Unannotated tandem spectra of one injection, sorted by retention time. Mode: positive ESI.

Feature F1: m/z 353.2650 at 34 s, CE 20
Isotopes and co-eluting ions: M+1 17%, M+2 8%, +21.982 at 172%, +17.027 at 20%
msms <- data.frame(mz = c(45.034, 71.084, 43.054, 163.109, 57.070, 73.025, 217.858, 67.010, 186.909, 216.812),
  height = c(100, 94, 75, 62, 52, 28, 16, 11, 11, 11))

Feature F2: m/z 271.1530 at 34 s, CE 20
msms <- data.frame(mz = c(128.066, 164.871, 121.064, 45.033, 41.039, 53.313, 58.990, 141.518, 182.449),
  height = c(100, 90, 71, 65, 51, 18, 18, 18, 18))

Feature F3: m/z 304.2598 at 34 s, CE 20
msms <- data.frame(mz = c(113.018, 262.975, 177.126, 243.944, 175.907),
  height = c(100, 78, 68, 52, 20))

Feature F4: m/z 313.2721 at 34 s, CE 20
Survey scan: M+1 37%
msms <- data.frame(mz = c(221.035, 191.995, 313.272, 253.911, 221.228),
  height = c(100, 82, 75, 64, 51))

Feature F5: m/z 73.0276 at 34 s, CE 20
msms <- data.frame(mz = c(55.935, 46.598, 59.739, 70.545),
  height = c(100, 20, 20, 20))

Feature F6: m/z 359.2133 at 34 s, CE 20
msms <- data.frame(mz = c(359.218, 57.070, 223.893, 168.922, 95.085, 184.113, 267.071),
  height = c(100, 46, 28, 18, 11, 9, 9))

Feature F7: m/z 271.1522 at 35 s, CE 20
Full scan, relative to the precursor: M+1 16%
msms <- data.frame(mz = c(254.248, 130.977, 40.987, 136.818, 180.096, 199.211, 233.276),
  height = c(100, 73, 58, 15, 15, 15, 15))

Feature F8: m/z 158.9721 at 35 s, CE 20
msms <- data.frame(mz = c(57.934, 53.938, 56.942, 44.460, 45.328, 93.339),
  height = c(100, 50, 27, 22, 22, 22))

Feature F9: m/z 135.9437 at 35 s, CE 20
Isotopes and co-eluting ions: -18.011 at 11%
msms <- data.frame(mz = c(41.039, 121.170),
  height = c(100, 13))

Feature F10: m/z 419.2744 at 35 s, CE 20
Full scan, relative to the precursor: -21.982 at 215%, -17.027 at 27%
msms <- data.frame(mz = c(419.275, 262.832, 181.062, 359.220, 221.886, 341.949, 159.955),
  height = c(100, 27, 26, 23, 22, 16, 7))

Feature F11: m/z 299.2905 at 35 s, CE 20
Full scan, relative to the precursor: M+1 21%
msms <- data.frame(mz = c(57.070, 199.907, 103.074, 71.085, 242.886, 82.115, 231.766),
  height = c(100, 100, 95, 85, 35, 15, 15))

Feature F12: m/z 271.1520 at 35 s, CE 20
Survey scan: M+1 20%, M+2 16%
msms <- data.frame(mz = c(45.033, 70.075, 44.360, 53.856, 102.749, 104.290, 131.052),
  height = c(100, 86, 21, 21, 21, 21, 21))

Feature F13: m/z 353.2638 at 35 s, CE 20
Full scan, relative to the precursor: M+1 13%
msms <- data.frame(mz = c(45.033, 174.966, 43.018, 93.069, 278.091, 43.053, 328.153, 73.027, 227.133, 237.058, 61.039),
  height = c(100, 70, 62, 54, 47, 45, 45, 44, 44, 37, 30))

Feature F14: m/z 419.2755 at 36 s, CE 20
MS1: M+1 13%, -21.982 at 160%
msms <- data.frame(mz = c(419.273, 138.035, 245.919, 86.947, 99.086, 186.175, 189.800, 324.221),
  height = c(100, 63, 30, 13, 13, 13, 13, 13))

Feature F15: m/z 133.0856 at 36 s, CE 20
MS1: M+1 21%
msms <- data.frame(mz = c(74.932, 50.121, 105.604, 122.483),
  height = c(100, 26, 26, 26))

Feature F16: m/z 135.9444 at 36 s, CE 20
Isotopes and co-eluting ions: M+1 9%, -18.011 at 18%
msms <- data.frame(mz = c(67.601),
  height = c(100))

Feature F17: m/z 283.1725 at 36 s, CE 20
msms <- data.frame(mz = c(45.032, 57.069, 43.054, 266.234, 247.239, 53.426, 121.073, 150.679, 151.189, 185.935, 209.310),
  height = c(100, 77, 62, 47, 27, 9, 9, 9, 9, 9, 9))

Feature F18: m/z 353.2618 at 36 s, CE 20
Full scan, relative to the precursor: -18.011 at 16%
msms <- data.frame(mz = c(337.266, 73.027, 219.882, 55.756, 112.565, 244.548),
  height = c(100, 72, 72, 16, 16, 16))

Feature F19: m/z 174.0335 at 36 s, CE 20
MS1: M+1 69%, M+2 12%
msms <- data.frame(mz = c(46.014, 87.729, 142.295),
  height = c(100, 100, 100))

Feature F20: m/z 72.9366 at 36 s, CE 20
msms <- data.frame(mz = c(55.935, 72.937),
  height = c(100, 39))

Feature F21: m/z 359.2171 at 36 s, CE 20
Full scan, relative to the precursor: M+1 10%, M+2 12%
msms <- data.frame(mz = c(43.017, 193.986, 178.919, 359.219, 69.070, 54.066, 72.901, 232.226, 240.170, 342.842),
  height = c(100, 74, 65, 61, 59, 17, 17, 17, 17, 17))

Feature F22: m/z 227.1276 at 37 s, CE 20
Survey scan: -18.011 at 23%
msms <- data.frame(mz = c(45.034),
  height = c(100))

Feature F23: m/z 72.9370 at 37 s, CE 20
msms <- data.frame(mz = c(55.934, 72.933),
  height = c(100, 69))

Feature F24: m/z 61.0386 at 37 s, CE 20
msms <- data.frame(mz = c(58.607),
  height = c(100))

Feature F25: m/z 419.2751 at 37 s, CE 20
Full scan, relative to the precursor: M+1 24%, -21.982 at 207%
msms <- data.frame(mz = c(175.032, 167.810, 255.205, 354.251, 363.301),
  height = c(100, 33, 33, 33, 33))

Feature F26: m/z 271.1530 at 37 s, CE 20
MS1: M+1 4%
msms <- data.frame(mz = c(207.985, 140.022, 53.038, 43.055, 91.860),
  height = c(100, 80, 57, 10, 10))

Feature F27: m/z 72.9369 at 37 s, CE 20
msms <- data.frame(mz = c(40.527),
  height = c(100))

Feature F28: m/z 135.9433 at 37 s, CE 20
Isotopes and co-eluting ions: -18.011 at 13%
msms <- data.frame(mz = c(71.048, 121.111),
  height = c(100, 20))

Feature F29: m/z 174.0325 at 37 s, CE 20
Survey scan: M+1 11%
msms <- data.frame(mz = c(133.195, 167.224),
  height = c(100, 100))

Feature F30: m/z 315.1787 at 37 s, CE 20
msms <- data.frame(mz = c(61.039, 71.086, 163.905, 278.897, 239.231, 219.207, 215.227),
  height = c(100, 82, 76, 76, 71, 61, 18))

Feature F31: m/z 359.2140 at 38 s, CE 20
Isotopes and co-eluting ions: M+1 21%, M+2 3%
msms <- data.frame(mz = c(41.039, 61.039, 174.003, 40.048, 76.081, 104.062, 238.015),
  height = c(100, 57, 49, 18, 18, 18, 18))

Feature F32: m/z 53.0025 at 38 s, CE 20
msms <- data.frame(mz = c(53.001, 50.917),
  height = c(100, 23))

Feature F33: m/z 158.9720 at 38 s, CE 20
msms <- data.frame(mz = c(55.935, 59.049, 77.234, 157.121),
  height = c(100, 43, 12, 12))

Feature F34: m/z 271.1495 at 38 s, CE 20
msms <- data.frame(mz = c(242.243, 43.054, 150.911, 201.924, 252.226, 93.029, 186.068, 239.846),
  height = c(100, 98, 52, 46, 45, 14, 14, 14))

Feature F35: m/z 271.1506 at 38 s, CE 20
msms <- data.frame(mz = c(54.990, 107.082, 55.934, 55.054, 210.006, 132.901, 77.998, 134.892),
  height = c(100, 62, 59, 49, 44, 39, 13, 13))

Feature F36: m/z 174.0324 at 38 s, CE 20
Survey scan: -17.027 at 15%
msms <- data.frame(mz = c(63.001, 138.954, 56.471, 61.304, 134.745, 148.480),
  height = c(100, 63, 13, 13, 13, 13))

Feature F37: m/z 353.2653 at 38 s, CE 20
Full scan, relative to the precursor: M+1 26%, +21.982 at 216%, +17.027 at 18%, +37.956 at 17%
msms <- data.frame(mz = c(45.034, 61.040, 165.085, 43.054, 205.123, 117.070, 142.014, 294.252),
  height = c(100, 60, 45, 36, 35, 17, 7, 7))

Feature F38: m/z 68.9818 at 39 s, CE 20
msms <- data.frame(mz = c(41.649),
  height = c(100))

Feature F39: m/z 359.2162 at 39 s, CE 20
msms <- data.frame(mz = c(285.277, 339.962, 126.953, 50.606, 80.576, 121.256, 143.377),
  height = c(100, 90, 88, 22, 22, 22, 22))

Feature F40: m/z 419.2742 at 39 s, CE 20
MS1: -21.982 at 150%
msms <- data.frame(mz = c(216.063, 419.274, 307.774, 160.911, 231.938, 276.157, 405.293),
  height = c(100, 79, 53, 26, 26, 26, 26))

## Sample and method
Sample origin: Homo sapiens
Acquired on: Bruker TIMS tof MS
Preparation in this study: Urine centrifuged, passed through 10 kDa FASP membrane (filtrate and residue collected) or left untreated, water-diluted; reversed-phase C18 LC, Bruker timsTOF/QTOF, positive mode, auto-MS/MS.
Sample: extract: FASP residue (concentrate); material: urine; chromatography: Reversed phase; Bruker Intensity Solo 1.8 C18-2 (2.1 × 100 mm 1.8 μm 90 Å)
Study: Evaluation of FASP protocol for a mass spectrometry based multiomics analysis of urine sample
